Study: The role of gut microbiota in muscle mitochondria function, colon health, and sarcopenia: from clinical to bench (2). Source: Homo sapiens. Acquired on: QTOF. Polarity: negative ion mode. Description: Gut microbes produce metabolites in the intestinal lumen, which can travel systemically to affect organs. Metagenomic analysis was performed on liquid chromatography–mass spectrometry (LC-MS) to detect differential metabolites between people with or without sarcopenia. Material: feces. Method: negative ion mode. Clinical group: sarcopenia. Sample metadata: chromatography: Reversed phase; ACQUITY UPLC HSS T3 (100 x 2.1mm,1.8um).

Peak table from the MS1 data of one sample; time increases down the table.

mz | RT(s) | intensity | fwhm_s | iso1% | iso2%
194.927 | 465 | 3.8e2 | 19 | - | -
472.313 | 465 | 3.3e2 | 2 | - | -
513.288 | 465 | 2.6e2 | 2 | - | -
650.866 | 465 | 3.3e2 | 3 | - | -
770.861 | 465 | 2.7e2 | 3 | - | -
512.321 | 466 | 9.4e2 | 3 | 50 | -
449.325 | 466 | 9.7e2 | 3 | - | -
485.299 | 467 | 6.5e2 | 3 | - | -
117.019 | 467 | 3.6e2 | 4 | - | -
467.245 | 467 | 3.2e2 | 8 | - | -
493.357 | 467 | 1.0e3 | 4 | - | -
494.361 | 467 | 7.5e2 | 3 | - | -
510.307 | 467 | 6.4e2 | 6 | - | -
522.325 | 467 | 6.0e2 | 3 | - | -
550.091 | 467 | 4.1e2 | 3 | - | -
556.351 | 467 | 3.3e2 | 2 | - | -
211.000 | 467 | 3.1e2 | 9 | - | -
495.330 | 468 | 9.8e2 | 21 | - | -
483.287 | 468 | 7.9e2 | 6 | - | -
775.512 | 468 | 6.4e2 | 2 | - | -
483.242 | 468 | 4.3e2 | 3 | - | -
178.834 | 468 | 3.6e2 | 11 | - | -
569.162 | 468 | 3.5e2 | 3 | - | -
469.255 | 468 | 6.5e2 | 3 | - | -
420.250 | 468 | 6.1e2 | 3 | - | -
548.094 | 468 | 4.0e2 | 3 | - | -
311.222 | 469 | 7.1e2 | 9 | - | -
768.860 | 469 | 3.3e2 | 6 | - | -
141.017 | 469 | 7.9e2 | 24 | - | -
421.257 | 469 | 2.9e2 | 3 | - | -
551.303 | 469 | 2.5e2 | 5 | - | -
210.950 | 470 | 3.9e2 | 16 | - | -
277.769 | 470 | 3.8e2 | 5 | - | -
349.214 | 470 | 1.2e3 | 3 | - | -
376.232 | 471 | 1.1e3 | 3 | - | -
451.214 | 471 | 1.1e3 | 12 | - | -
351.212 | 471 | 3.7e2 | 2 | - | -
270.974 | 471 | 3.5e2 | 13 | - | -
533.383 | 471 | 1.3e3 | 3 | 35 | -
192.958 | 471 | 5.9e2 | 23 | - | -
